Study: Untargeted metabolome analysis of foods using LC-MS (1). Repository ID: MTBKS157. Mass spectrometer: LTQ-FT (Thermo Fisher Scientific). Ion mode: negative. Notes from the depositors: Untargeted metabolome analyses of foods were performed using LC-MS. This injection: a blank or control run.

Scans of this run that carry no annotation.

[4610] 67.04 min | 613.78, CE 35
567.18 100
596.02 85
568.05 71
577.89 66
605.21 44
594.40 40
545.29 38
299.30 31
429.58 30
597.69 29

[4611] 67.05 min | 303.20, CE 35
285.23 100
267.19 4
258.97 3

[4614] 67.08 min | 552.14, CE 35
456.37 100
516.07 100
221.86 97
513.99 44
533.97 38
203.78 20
475.61 17
219.88 16
514.62 15
220.81 12

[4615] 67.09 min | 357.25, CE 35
339.32 100
341.09 11
323.31 9
311.01 7
313.31 6
338.23 4
297.15 3
321.06 3

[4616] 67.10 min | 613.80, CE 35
570.18 100
595.29 58
481.73 43
596.12 40
554.47 38
486.08 33
224.23 33
339.17 30
539.63 27
577.18 27

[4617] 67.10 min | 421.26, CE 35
357.46 100
403.09 78
386.10 63
375.15 62
385.28 58
341.36 45
392.22 28
377.39 28
339.19 27
351.01 26

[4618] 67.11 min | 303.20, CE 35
285.28 100
287.15 5
267.22 4

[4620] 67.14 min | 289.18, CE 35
271.20 100
273.25 3

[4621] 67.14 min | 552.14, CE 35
456.28 100
221.80 64
516.24 56
455.18 29
454.31 21
534.15 19
515.48 15
219.75 14
514.19 12
506.21 11

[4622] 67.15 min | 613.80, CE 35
595.48 100
596.21 58
566.99 56
577.58 45
392.95 44
578.19 33
550.11 31
353.26 21
477.66 18
534.66 16

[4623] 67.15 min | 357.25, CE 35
339.28 100
341.34 19
285.33 10
313.31 6
321.30 5
310.98 5
297.33 4
339.98 4
323.25 3
303.28 3

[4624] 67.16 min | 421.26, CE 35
403.30 100
375.13 94
357.38 91
377.15 82
276.93 33
384.28 30
383.12 28
385.09 26
353.20 25
325.46 24

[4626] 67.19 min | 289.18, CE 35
271.21 100

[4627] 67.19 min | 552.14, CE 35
221.87 100
456.33 80
516.23 69
455.63 60
405.05 45
514.19 37
203.84 28
506.01 25
507.47 22
533.10 20

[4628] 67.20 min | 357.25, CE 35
339.28 100
341.37 22
311.18 11
313.05 5
325.48 5
323.40 5
299.21 4
315.21 3
229.32 3
322.06 3

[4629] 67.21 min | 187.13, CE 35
58.93 100
169.13 34
142.91 28
141.01 17
171.05 6
150.90 5
145.11 4
130.05 4
96.90 3
93.22 3

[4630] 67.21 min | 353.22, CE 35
335.24 100
337.19 15
309.37 11
259.06 6
316.07 6
317.26 5
274.93 4
314.98 4
336.00 4
292.92 3

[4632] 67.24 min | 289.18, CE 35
271.28 100
273.20 3

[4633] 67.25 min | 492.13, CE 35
456.26 100
454.21 55
455.26 27
445.30 17
446.34 9
474.03 7
448.06 4
393.76 4
457.33 3
429.22 3

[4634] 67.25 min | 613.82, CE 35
568.20 100
595.22 68
498.40 39
596.15 38
567.08 32
420.17 30
323.33 27
507.48 25
580.99 21
517.26 21

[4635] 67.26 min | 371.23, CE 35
353.23 100
327.17 11
335.22 9
271.21 6
325.31 5
339.11 3
351.46 3
309.55 3
333.25 3
159.99 3

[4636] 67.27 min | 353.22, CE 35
335.26 100
337.25 20
309.45 10
307.13 8
317.07 6
259.24 5
318.10 4
255.16 3
315.14 2
269.49 2

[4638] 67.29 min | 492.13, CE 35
456.33 100
454.27 61
455.54 39
445.43 21
446.33 9
345.00 7
457.45 7
447.52 7
407.03 6
438.43 4

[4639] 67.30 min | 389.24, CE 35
371.24 100
343.13 30
353.37 28
355.14 10
329.27 9
372.06 8
292.89 8
344.70 8
373.41 7
145.02 7

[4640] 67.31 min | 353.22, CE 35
335.32 100
337.33 14
309.30 14
317.25 8
257.27 4
315.02 3
296.48 3
259.31 3
307.01 3
241.24 3

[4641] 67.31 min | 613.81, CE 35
553.77 100
595.06 77
517.69 73
599.90 61
546.05 53
188.11 50
569.03 49
567.25 48
596.29 34
374.94 30

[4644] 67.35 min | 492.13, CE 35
456.22 100
454.25 57
455.28 30
473.70 19
445.35 17
446.32 9
457.30 8
447.63 4
402.19 4
359.99 3

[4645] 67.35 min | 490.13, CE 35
454.26 100
472.41 5
455.20 3
443.84 3
452.17 3
421.92 2

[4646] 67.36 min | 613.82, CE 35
595.76 100
594.98 82
567.28 81
591.01 70
613.78 58
515.05 40
549.32 40
575.02 37
577.31 36
517.72 35

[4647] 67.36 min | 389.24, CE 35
371.31 100
353.33 21
342.92 19
346.14 13
330.05 11
303.37 10
289.29 9
261.18 8
292.99 8
372.51 7

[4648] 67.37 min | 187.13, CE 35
58.78 100
168.99 49
142.88 39
140.98 13
93.07 10
141.85 8
171.06 8
125.07 7
130.18 6
109.14 5

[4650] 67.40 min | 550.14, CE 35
454.23 100
219.82 87
514.06 71
201.88 19
503.83 13
531.85 12
512.37 11
523.14 11
532.50 10
263.49 5

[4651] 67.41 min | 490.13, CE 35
454.28 100
443.97 4
452.30 4
472.36 3
268.97 3
445.82 3

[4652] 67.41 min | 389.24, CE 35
371.28 100
353.31 45
343.08 42
345.84 19
188.92 13
275.15 13
293.02 12
327.36 11
288.95 8
361.18 7

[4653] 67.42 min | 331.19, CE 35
313.26 100
295.23 15
284.98 7
234.99 7
286.99 3

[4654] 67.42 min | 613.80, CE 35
571.79 100
595.89 60
570.51 31
604.99 29
527.55 26
306.25 25
422.90 25
594.89 23
569.54 22
585.86 20

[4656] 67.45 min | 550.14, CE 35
219.88 100
514.04 89
454.25 77
531.98 17
201.94 17
403.08 12
476.61 11
456.79 11
504.42 10
535.48 8

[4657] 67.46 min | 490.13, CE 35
454.22 100
452.39 4
357.41 3
471.95 3
421.89 2

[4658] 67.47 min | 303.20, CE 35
285.21 100
259.13 3
287.32 3

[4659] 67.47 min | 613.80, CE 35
596.05 100
567.15 60
595.10 53
568.14 53
578.28 51
541.40 48
570.18 35
576.56 30
517.54 25
503.36 25

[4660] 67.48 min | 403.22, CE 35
357.22 100
385.29 64
359.01 30
307.02 28
385.95 21
275.00 13
279.24 12
339.25 12
177.04 11
134.00 9

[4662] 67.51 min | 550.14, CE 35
454.14 100
514.15 81
219.78 74
514.94 15
496.18 11
201.72 10
531.87 8
511.65 7
404.09 5
373.20 5

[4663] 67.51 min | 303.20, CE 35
285.21 100
259.18 2

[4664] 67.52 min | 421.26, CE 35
357.37 100
375.27 60
339.35 28
249.51 23
403.33 23
385.30 21
377.50 18
402.49 17
386.19 15
379.18 14

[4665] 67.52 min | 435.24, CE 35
388.87 100
400.18 93
417.07 86
399.04 37
418.93 32
370.79 32
321.29 28
353.64 27
348.98 24
287.24 23

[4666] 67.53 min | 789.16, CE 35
702.48 100
767.60 87
701.50 58
456.37 46
743.03 46
742.02 44
781.28 36
715.13 36
488.29 36
720.52 34

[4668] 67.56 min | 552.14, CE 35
456.21 100
516.16 60
221.86 36
514.28 20
221.05 18
533.81 16
460.21 9
455.14 9
505.49 8
537.03 8

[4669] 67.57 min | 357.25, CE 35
339.34 100
341.20 19
311.00 9
323.33 6
271.42 4
243.12 4
321.21 4
267.20 3
313.22 3
322.12 3

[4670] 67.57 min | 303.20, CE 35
285.20 100
287.24 3

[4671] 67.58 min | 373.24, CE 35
357.17 100
355.32 44
337.34 10
327.21 6
329.11 4
339.46 2

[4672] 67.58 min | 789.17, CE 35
742.65 100
702.61 86
458.95 39
745.12 36
770.37 30
701.70 29
574.48 24
681.19 21
439.21 21
717.77 18

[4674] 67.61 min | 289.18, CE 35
271.22 100
273.32 3

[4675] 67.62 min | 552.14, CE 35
456.19 100
221.79 61
516.13 39
514.17 32
455.22 18
219.87 16
203.80 14
515.47 13
508.83 10
496.88 7

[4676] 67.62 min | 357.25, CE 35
339.32 100
341.15 27
323.30 10
311.07 9
313.15 5
266.98 5
321.21 4
200.84 3
340.14 3
259.07 2

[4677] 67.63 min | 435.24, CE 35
400.04 100
417.09 83
388.73 62
287.09 46
391.24 44
265.46 44
399.11 43
367.29 36
227.08 35
418.96 25

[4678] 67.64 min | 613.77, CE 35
595.25 100
550.11 94
567.22 77
517.32 58
247.62 53
568.05 51
282.13 46
595.99 45
499.59 43
545.01 39

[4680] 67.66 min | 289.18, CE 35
271.28 100
273.22 2

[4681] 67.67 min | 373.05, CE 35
357.03 100
355.36 16
354.49 14
337.25 2

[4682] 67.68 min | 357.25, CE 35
339.27 100
341.09 36
313.24 14
323.41 7
311.11 6
285.36 3
297.31 3
321.95 3
342.00 2
213.24 2

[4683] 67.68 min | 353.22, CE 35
335.25 100
337.17 11
309.10 6
316.78 5
318.20 4
336.20 4
259.19 3
281.36 2
199.23 2
